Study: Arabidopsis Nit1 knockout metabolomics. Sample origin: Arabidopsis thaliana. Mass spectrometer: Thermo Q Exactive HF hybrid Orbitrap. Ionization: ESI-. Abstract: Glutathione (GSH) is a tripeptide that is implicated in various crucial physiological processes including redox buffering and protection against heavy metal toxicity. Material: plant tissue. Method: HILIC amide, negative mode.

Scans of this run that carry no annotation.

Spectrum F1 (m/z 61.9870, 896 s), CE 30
61.987,100

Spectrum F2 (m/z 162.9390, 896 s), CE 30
61.987,100

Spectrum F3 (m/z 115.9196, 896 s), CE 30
89.103,21; 93.912,18; 115.920,100

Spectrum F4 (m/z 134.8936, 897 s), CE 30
99.896,1; 118.852,2; 134.894,100

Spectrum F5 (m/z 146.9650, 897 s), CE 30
61.987,100

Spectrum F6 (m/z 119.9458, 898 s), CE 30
61.987,100

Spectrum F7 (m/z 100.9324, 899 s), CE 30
59.013,2; 65.038,1; 73.028,2;
100.932,100

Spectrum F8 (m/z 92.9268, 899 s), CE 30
79.703,16; 81.663,13; 83.733,15;
87.173,16; 92.927,100

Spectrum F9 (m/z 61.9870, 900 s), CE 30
61.987,100

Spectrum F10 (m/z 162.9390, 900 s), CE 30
61.987,100

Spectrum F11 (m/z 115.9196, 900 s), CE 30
65.074,18; 73.269,18; 115.919,100

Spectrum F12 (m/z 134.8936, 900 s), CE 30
85.958,2; 100.903,2; 134.894,100

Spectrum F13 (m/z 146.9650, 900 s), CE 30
61.987,100
